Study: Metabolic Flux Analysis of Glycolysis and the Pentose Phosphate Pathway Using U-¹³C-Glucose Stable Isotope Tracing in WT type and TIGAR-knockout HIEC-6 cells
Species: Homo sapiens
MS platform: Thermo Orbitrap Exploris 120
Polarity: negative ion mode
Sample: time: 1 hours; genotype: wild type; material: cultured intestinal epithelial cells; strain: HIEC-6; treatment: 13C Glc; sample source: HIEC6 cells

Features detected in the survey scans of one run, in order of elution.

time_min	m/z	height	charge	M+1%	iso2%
0.01	159.9393	5.4e5	-	-	-
0.03	161.9136	2.7e5	-	-	-
0.04	235.9737	1.7e6	-	-	-
0.04	144.8664	3.1e5	-	-	-
0.05	168.9894	5.7e5	-	-	-
0.05	161.9136	2.7e5	-	-	-
0.06	163.8403	7.0e5	-	-	-
0.06	142.9249	3.4e5	-	-	-
0.06	118.9269	3.2e5	-	-	-
0.06	94.9251	1.7e5	-	-	-
0.06	160.9357	1.4e6	-	-	-
0.06	114.9341	5.1e5	-	-	-
0.07	235.9737	1.7e6	-	-	-
0.07	117.9287	1.2e6	-	-	-
0.09	165.8373	7.3e5	-	-	-
0.09	163.8403	7.2e5	-	-	-
0.09	132.9002	2.2e5	-	-	-
0.10	168.9894	5.7e5	-	-	-
0.10	192.8563	1.5e5	-	-	-
0.12	114.9341	5.1e5	-	-	-
0.13	117.9287	1.1e6	-	-	-
0.13	163.8403	7.5e5	-	-	-
0.15	165.8373	7.1e5	-	-	-
0.15	144.8664	2.8e5	-	-	-
0.15	167.8344	2.4e5	-	-	-
0.15	192.8563	1.8e5	-	-	-
0.16	163.8403	6.4e5	-	-	-
0.17	116.9725	2.0e5	-	-	-
0.18	168.9893	5.3e5	-	-	-
0.18	118.9269	2.8e5	-	-	-
0.18	117.9287	1.1e6	-	-	-
0.18	144.8663	2.7e5	-	-	-
0.19	191.9838	2.3e5	-	-	-
0.20	136.8917	1.1e6	-	-	-
0.20	141.0169	1.0e6	-	-	-
0.20	135.8948	4.2e5	-	-	-
0.20	73.0295	2.7e5	-	-	-
0.22	114.9341	5.0e5	-	-	-
0.22	191.9838	2.1e5	-	-	-
0.24	117.9287	1.1e6	-	-	-
0.24	114.9343	4.8e5	-	-	-
0.24	118.9269	2.7e5	-	-	-
0.24	132.9002	2.0e5	-	-	-
0.24	92.9280	2.0e5	-	-	-
0.25	165.8373	7.1e5	-	-	-
0.25	135.8948	4.3e5	-	-	-
0.26	158.9394	1.3e6	-	-	-
0.29	192.8563	1.7e5	-	-	-
0.29	118.9269	3.1e5	-	-	-
0.31	154.9474	2.1e5	-	-	-
0.31	146.9660	5.3e5	-	-	-
0.32	163.8403	9.3e5	-	-	-
0.33	117.9287	1.5e6	-	-	-
0.33	159.9392	7.2e5	-	-	-
0.33	142.9249	4.4e5	-	-	-
0.34	433.1405	4.5e5	1	31	-
0.34	555.2857	2.2e5	1	29	-
0.34	573.2077	2.0e5	1	48	-
0.34	443.2476	1.7e5	-	-	-
0.34	865.5025	6.8e5	1	52	-
0.34	483.2225	5.3e5	1	41	-
0.34	489.2776	4.6e5	1	33	-
0.34	343.1702	4.0e5	1	26	-
0.34	132.9002	3.7e5	-	-	-
0.34	567.2857	3.6e5	1	43	-
0.34	117.9287	1.7e6	1	7	-
0.34	860.5347	1.2e6	1	59	17
0.34	141.0169	1.2e6	-	-	-
0.34	388.1554	1.1e6	1	30	-
0.34	434.2660	1.0e6	1	28	-
0.34	848.5345	5.2e5	1	61	-
0.34	819.5182	3.0e5	1	63	-
0.34	585.2080	2.8e5	1	35	-
0.34	211.9292	2.3e5	-	-	-
0.34	390.2398	2.2e5	-	-	-
0.34	381.2472	1.7e5	-	-	-
0.34	841.5017	1.7e5	-	-	-
0.34	817.5015	1.6e5	-	-	-
0.34	420.2504	1.5e5	-	-	-
0.35	410.2215	1.2e6	1	27	33
0.35	455.1913	1.1e6	1	24	-
0.35	118.9269	4.8e5	-	-	-
0.35	91.0221	3.5e5	-	-	-
0.35	277.1661	3.4e5	-	-	-
0.35	191.9838	3.3e5	-	-	-
0.35	353.2156	3.0e5	-	-	-
0.35	454.1949	2.6e5	-	-	-
0.35	427.2006	1.9e5	-	-	-
0.35	843.5156	1.7e5	-	-	-
0.35	112.9856	1.7e5	-	-	-
0.35	163.8403	1.7e6	-	-	-
0.35	165.8373	1.6e6	-	-	-
0.35	114.9341	8.2e5	-	-	-
0.35	144.8664	7.3e5	-	-	-
0.35	132.9002	4.7e5	-	-	-
0.35	301.1661	3.9e5	-	-	-
0.35	192.8563	3.8e5	-	-	-
0.35	205.1598	3.3e5	-	-	-
0.35	367.2313	3.0e5	-	-	-
0.35	413.1970	2.7e5	-	-	-
0.35	250.1449	2.6e5	-	-	-
0.35	449.1736	1.7e5	-	-	-
0.35	424.1774	1.6e5	-	-	-
0.35	482.2262	1.6e5	-	-	-
0.36	135.8948	9.4e5	-	-	-
0.36	190.8593	4.9e5	-	-	-
0.36	337.3113	4.3e5	-	-	-
0.36	656.5008	4.1e5	1	52	-
0.36	297.2799	3.1e5	-	-	-
0.36	460.2239	2.9e5	-	-	-
0.36	337.2054	2.2e5	-	-	-
0.36	714.4515	2.0e5	-	-	-
0.36	529.1205	2.0e5	-	-	-
0.36	475.2617	1.9e5	-	-	-
0.36	658.5166	1.4e6	1	65	12
0.36	293.1798	1.4e6	1	14	-
0.36	305.2486	9.3e5	-	-	-
0.36	224.0280	8.2e5	-	-	-
0.36	167.8344	5.7e5	-	-	-
0.36	211.1340	5.6e5	1	15	-
0.36	99.9258	4.4e5	-	-	-
0.36	146.8634	4.3e5	-	-	-
0.36	407.1873	4.3e5	-	-	-
0.36	309.2800	4.1e5	-	-	-
0.36	410.1619	3.7e5	-	-	-
0.36	395.2438	3.6e5	-	-	-
0.36	297.0471	3.4e5	-	-	-
0.36	700.4360	3.4e5	-	-	-
0.36	295.2643	3.0e5	-	-	-
0.36	404.1503	2.9e5	-	-	-
0.36	317.1395	2.5e5	-	-	-
0.36	381.2409	2.2e5	-	-	-
0.36	210.1581	2.2e5	-	-	-
0.36	447.2703	2.2e5	-	-	-
0.36	216.8803	2.0e5	-	-	-
0.36	459.2264	2.0e5	-	-	-
0.36	383.1428	1.9e5	-	-	-
0.36	167.1442	1.8e5	-	-	-
0.36	439.1251	1.8e5	-	-	-
0.36	641.5723	1.8e5	-	-	-
0.36	243.8994	1.6e5	-	-	-
0.36	310.2834	1.6e5	-	-	-
0.37	239.0597	1.2e6	1	12	9
0.37	304.2363	9.1e5	-	-	-
0.37	227.2011	8.0e5	-	-	-
0.37	363.2515	7.0e5	1	25	-
0.37	613.5412	6.3e5	1	49	-
0.37	868.6069	4.6e5	-	-	-
0.37	585.5098	3.7e5	-	-	-
0.37	383.1895	3.2e5	-	-	-
0.37	586.5134	2.8e5	-	-	-
0.37	331.2643	2.3e5	-	-	-
0.37	686.4203	2.2e5	-	-	-
0.37	183.0110	2.1e5	-	-	-
0.37	890.5912	1.8e5	-	-	-
0.37	381.2315	1.8e5	-	-	-
0.37	297.3023	1.7e5	-	-	-
0.37	70.8164	1.7e5	-	-	-
0.37	866.5917	1.1e6	-	-	-
0.37	840.5759	8.6e5	1	50	-
0.37	341.2696	6.9e5	1	22	-
0.37	864.5756	6.5e5	1	36	-
0.37	561.4865	6.1e5	1	39	-
0.37	669.4371	4.7e5	1	50	-
0.37	450.3589	3.3e5	-	-	-
0.37	137.8919	3.2e5	-	-	-
0.37	421.2029	3.2e5	-	-	-
0.37	892.6065	3.0e5	-	-	-
0.37	289.0870	2.6e5	-	-	-
0.37	559.4705	2.1e5	-	-	-
0.37	397.2262	1.8e5	-	-	-
0.37	326.1816	1.6e5	-	-	-
0.38	309.1745	6.6e5	-	-	-
0.38	432.1923	6.0e5	-	-	-
0.38	225.0252	5.3e5	-	-	-
0.38	203.0822	4.9e5	-	-	-
0.38	838.5602	4.6e5	1	59	-
0.38	843.5947	3.6e5	-	-	-
0.38	425.1096	3.5e5	-	-	-
0.38	419.2391	3.0e5	-	-	-
0.38	373.0452	2.8e5	-	-	-
0.38	306.2519	2.5e5	-	-	-
0.38	171.1027	1.9e5	-	-	-
0.38	313.1917	1.8e5	-	-	-
0.38	805.5794	1.6e5	-	-	-
0.38	301.2173	1.7e6	1	25	-
0.38	533.4550	6.6e5	-	-	-
0.38	155.0269	6.1e5	-	-	-
0.38	431.1946	4.8e5	-	-	-
0.38	814.5599	3.8e5	1	68	-
0.38	796.5489	3.3e5	1	54	-
0.38	794.5335	2.8e5	-	-	-
0.38	340.2100	1.8e5	-	-	-
0.39	816.5761	1.7e6	1	53	-
0.39	249.1496	1.2e6	1	18	-
0.39	299.2017	1.1e6	1	29	-
0.39	184.9843	9.5e5	-	-	-
0.39	788.5446	6.8e5	1	32	-
0.39	277.2173	4.5e5	-	-	-
0.39	411.0937	4.5e5	-	-	-
